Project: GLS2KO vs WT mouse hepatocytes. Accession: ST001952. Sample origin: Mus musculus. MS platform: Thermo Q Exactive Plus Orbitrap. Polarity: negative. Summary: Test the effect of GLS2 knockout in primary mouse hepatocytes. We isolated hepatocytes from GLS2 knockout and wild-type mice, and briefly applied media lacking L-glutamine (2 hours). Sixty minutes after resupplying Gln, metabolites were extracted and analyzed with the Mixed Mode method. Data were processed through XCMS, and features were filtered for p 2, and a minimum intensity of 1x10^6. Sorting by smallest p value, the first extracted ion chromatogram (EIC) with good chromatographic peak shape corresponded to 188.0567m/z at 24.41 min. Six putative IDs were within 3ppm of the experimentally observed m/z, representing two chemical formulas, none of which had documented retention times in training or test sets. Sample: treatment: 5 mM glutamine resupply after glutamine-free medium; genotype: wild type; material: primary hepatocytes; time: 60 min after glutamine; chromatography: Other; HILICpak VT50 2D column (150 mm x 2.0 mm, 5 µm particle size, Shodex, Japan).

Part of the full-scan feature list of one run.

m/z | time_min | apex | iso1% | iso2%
172.9109 | 48.51 | 1.1e5 | - | -
228.9947 | 48.51 | 8.3e4 | - | -
72.9933 | 48.51 | 7.3e4 | - | -
195.8114 | 48.53 | 2.3e5 | 3 | -
116.0357 | 48.53 | 1.1e5 | - | -
289.7443 | 48.53 | 1.0e5 | - | -
287.7472 | 48.53 | 9.6e4 | - | -
379.6836 | 48.53 | 5.2e4 | - | -
177.0926 | 48.53 | 4.2e4 | - | -
323.9725 | 48.54 | 1.5e5 | 10 | -
75.0752 | 48.54 | 6.6e4 | - | -
99.0498 | 48.54 | 5.0e4 | - | -
85.0046 | 48.56 | 2.3e5 | 3 | -
184.8641 | 48.56 | 7.9e4 | - | -
102.0199 | 48.56 | 6.2e4 | - | -
194.8930 | 48.57 | 1.5e5 | - | -
126.8846 | 48.59 | 5.3e4 | - | -
156.0670 | 48.59 | 5.0e4 | - | -
91.0039 | 48.60 | 2.8e5 | - | -
127.0522 | 48.60 | 1.1e5 | - | -
100.9339 | 48.62 | 1.2e5 | - | -
269.1400 | 48.62 | 6.7e4 | - | -
115.9210 | 48.62 | 4.9e4 | - | -
211.8832 | 48.63 | 1.4e5 | - | -
126.8856 | 48.63 | 8.7e4 | - | -
209.0825 | 48.63 | 5.5e4 | 16 | -
436.6505 | 48.63 | 4.5e4 | - | -
223.0982 | 48.65 | 1.1e5 | 18 | -
126.9255 | 48.65 | 7.7e4 | - | -
134.0494 | 48.65 | 5.7e4 | - | -
473.8671 | 48.65 | 5.1e4 | 14 | -
471.6193 | 48.65 | 4.1e4 | - | -
126.7590 | 48.66 | 2.7e5 | - | -
126.9247 | 48.66 | 7.8e4 | - | -
426.6950 | 48.66 | 4.4e4 | - | -
128.0355 | 48.68 | 2.5e5 | - | -
126.8860 | 48.68 | 6.3e4 | - | -
128.9598 | 48.71 | 9.8e4 | - | -
72.9933 | 48.71 | 5.6e4 | - | -
214.0515 | 48.71 | 5.3e4 | 10 | -
144.9237 | 48.71 | 4.3e4 | - | -
292.7740 | 48.72 | 1.0e5 | - | -
115.0040 | 48.72 | 9.6e4 | - | -
126.7594 | 48.74 | 1.7e5 | - | -
126.9521 | 48.74 | 5.7e4 | - | -
126.9259 | 48.77 | 7.4e4 | - | -
126.8591 | 48.77 | 4.4e4 | - | -
126.2142 | 48.77 | 4.3e4 | - | -
98.8485 | 48.80 | 8.0e4 | - | -
126.8853 | 48.81 | 7.4e4 | - | -
426.9694 | 48.82 | 8.4e4 | - | -
126.8585 | 48.84 | 5.9e4 | - | -
127.0520 | 48.85 | 2.1e5 | - | -
250.8409 | 48.85 | 1.1e5 | - | -
126.8847 | 48.85 | 5.4e4 | - | -
126.2134 | 48.87 | 4.8e4 | - | -
68.9959 | 48.88 | 8.7e4 | - | -
126.7593 | 48.91 | 1.8e5 | - | -
68.9959 | 48.93 | 7.9e4 | - | -
72.9933 | 48.93 | 4.8e4 | - | -
429.9033 | 48.94 | 1.7e5 | - | -
226.8309 | 48.94 | 1.5e5 | - | -
126.7600 | 48.94 | 6.2e4 | - | -
126.9260 | 48.96 | 4.8e4 | - | -
222.8849 | 48.99 | 6.5e4 | - | -
98.8484 | 49.02 | 1.1e5 | - | -
299.8760 | 49.02 | 8.6e4 | - | -
99.0499 | 49.03 | 1.9e5 | - | -
89.0247 | 49.03 | 1.6e5 | - | -
115.0040 | 49.03 | 1.2e5 | - | -
68.9959 | 49.03 | 1.1e5 | - | -
101.0499 | 49.03 | 6.1e4 | - | -
75.0753 | 49.03 | 5.1e4 | - | -
244.9860 | 49.05 | 1.7e5 | 7 | -
242.9903 | 49.05 | 1.1e5 | 8 | -
370.9137 | 49.05 | 9.5e4 | - | -
127.6028 | 49.05 | 5.4e4 | - | -
339.2012 | 49.06 | 2.1e5 | 19 | -
265.1485 | 49.08 | 1.2e5 | 15 | -
180.9898 | 49.08 | 4.6e4 | - | -
126.9248 | 49.09 | 7.9e4 | - | -
146.9878 | 49.09 | 6.3e4 | - | -
127.0523 | 49.12 | 1.5e5 | - | -
126.9519 | 49.12 | 5.2e4 | - | -
212.9798 | 49.14 | 1.5e5 | - | -
126.9253 | 49.14 | 6.9e4 | - | -
526.1868 | 49.14 | 4.1e4 | - | -
127.0511 | 49.15 | 2.7e5 | - | -
126.8857 | 49.15 | 7.3e4 | - | -
189.9012 | 49.15 | 4.8e4 | - | -
127.0518 | 49.17 | 1.7e5 | - | -
126.7599 | 49.17 | 1.6e5 | - | -
99.0504 | 49.17 | 9.0e4 | - | -
194.9891 | 49.18 | 5.5e4 | - | -
98.9630 | 49.18 | 5.5e4 | - | -
130.9928 | 49.18 | 4.6e4 | - | -
126.8842 | 49.18 | 4.6e4 | - | -
512.1714 | 49.18 | 4.3e4 | 13 | -
150.9486 | 49.18 | 4.2e4 | - | -
126.7590 | 49.20 | 2.0e5 | - | -
118.0050 | 49.20 | 1.6e5 | - | -
149.9948 | 49.20 | 5.8e4 | - | -
82.9543 | 49.22 | 6.9e4 | - | -
101.0498 | 49.22 | 5.2e4 | - | -
126.8852 | 49.24 | 1.2e5 | - | -
274.0340 | 49.24 | 8.6e4 | - | -
369.9548 | 49.24 | 8.0e4 | - | -
98.9355 | 49.24 | 7.5e4 | - | -
126.9260 | 49.24 | 7.2e4 | - | -
313.8918 | 49.24 | 7.2e4 | - | -
126.2139 | 49.24 | 5.0e4 | - | -
127.6021 | 49.24 | 5.0e4 | - | -
98.9170 | 49.24 | 4.7e4 | - | -
126.8584 | 49.25 | 5.3e4 | - | -
82.9544 | 49.30 | 7.9e4 | - | -
105.9607 | 49.30 | 6.7e4 | - | -
98.9356 | 49.30 | 6.4e4 | - | -
269.1317 | 49.34 | 9.9e4 | 18 | -
98.9631 | 49.34 | 9.5e4 | - | -
328.9416 | 49.34 | 9.4e4 | - | -
329.9798 | 49.34 | 6.2e4 | - | -
327.9829 | 49.35 | 2.2e5 | - | -
127.0512 | 49.35 | 1.9e5 | - | -
317.0252 | 49.35 | 7.4e4 | - | -
448.6509 | 49.35 | 7.1e4 | 9 | -
224.8820 | 49.35 | 5.0e4 | - | -
98.9812 | 49.37 | 7.4e4 | - | -
84.9514 | 49.37 | 6.0e4 | - | -
377.9853 | 49.38 | 7.0e4 | - | -
99.1895 | 49.38 | 6.7e4 | - | -
98.9694 | 49.38 | 5.2e4 | - | -
82.9544 | 49.40 | 2.1e5 | - | -
98.9169 | 49.41 | 1.6e5 | - | -
99.4288 | 49.41 | 1.4e5 | - | -
200.9029 | 49.41 | 8.8e4 | - | -
101.0505 | 49.41 | 6.1e4 | - | -
314.0424 | 49.43 | 1.5e5 | - | -
257.9795 | 49.43 | 1.3e5 | - | -
98.4733 | 49.43 | 1.2e5 | - | -
84.9514 | 49.43 | 9.8e4 | - | -
245.9608 | 49.43 | 9.7e4 | - | -
100.9791 | 49.43 | 9.0e4 | - | -
316.0394 | 49.43 | 7.9e4 | - | -
100.4555 | 49.43 | 5.1e4 | - | -
304.0208 | 49.44 | 1.7e5 | - | -
259.9765 | 49.44 | 7.4e4 | - | -
243.9637 | 49.45 | 1.7e5 | - | -
98.7092 | 49.45 | 1.6e5 | - | -
98.4727 | 49.45 | 1.3e5 | - | -
99.1898 | 49.45 | 1.2e5 | - | -
275.9964 | 49.45 | 9.8e4 | - | -
100.9132 | 49.45 | 7.0e4 | - | -
100.6988 | 49.45 | 6.1e4 | - | -
100.9796 | 49.45 | 6.0e4 | - | -
99.4292 | 49.47 | 1.3e5 | - | -
198.9059 | 49.47 | 1.2e5 | - | -
101.4404 | 49.47 | 4.9e4 | - | -
276.9925 | 49.47 | 4.5e4 | - | -
272.9922 | 49.48 | 4.9e4 | - | -
290.0121 | 49.48 | 4.1e4 | - | -
272.4535 | 49.50 | 5.2e4 | - | -
271.5364 | 49.50 | 4.8e4 | - | -
126.0312 | 49.51 | 5.3e4 | - | -
99.0504 | 49.54 | 2.5e5 | - | -
327.9829 | 49.54 | 2.5e5 | 9 | 28
300.9856 | 49.54 | 1.1e5 | - | -
302.9826 | 49.54 | 7.2e4 | - | -
341.9986 | 49.54 | 4.4e4 | - | -
98.9355 | 49.58 | 9.1e4 | - | -
126.8847 | 49.58 | 6.6e4 | - | -
328.9417 | 49.60 | 1.8e5 | - | -
316.7401 | 49.60 | 1.3e5 | - | -
100.8423 | 49.60 | 1.3e5 | - | -
98.9628 | 49.60 | 1.0e5 | - | -
126.9249 | 49.60 | 9.9e4 | - | -
87.0090 | 49.60 | 5.3e4 | - | -
274.0340 | 49.61 | 8.3e4 | - | -
126.9517 | 49.61 | 5.9e4 | - | -
330.9387 | 49.61 | 4.5e4 | - | -
126.7597 | 49.62 | 1.6e5 | - | -
68.9959 | 49.62 | 1.3e5 | - | -
98.8493 | 49.62 | 1.1e5 | - | -
98.9357 | 49.62 | 8.1e4 | - | -
126.9262 | 49.62 | 7.8e4 | - | -
126.8854 | 49.64 | 1.3e5 | - | -
126.9259 | 49.64 | 1.1e5 | - | -
250.8409 | 49.64 | 9.6e4 | - | -
226.9952 | 49.64 | 5.5e4 | - | -
127.6027 | 49.64 | 4.8e4 | - | -
126.9255 | 49.65 | 1.3e5 | - | -
115.0040 | 49.68 | 1.8e5 | 3 | -
189.9012 | 49.68 | 9.8e4 | - | -
226.8309 | 49.68 | 9.7e4 | - | -
126.8584 | 49.68 | 8.6e4 | - | -
129.0196 | 49.68 | 5.3e4 | - | -
126.9247 | 49.71 | 1.4e5 | - | -
127.6020 | 49.71 | 9.1e4 | - | -
126.2142 | 49.71 | 9.0e4 | - | -
107.0254 | 49.71 | 5.8e4 | - | -
127.0521 | 49.72 | 2.0e5 | - | -
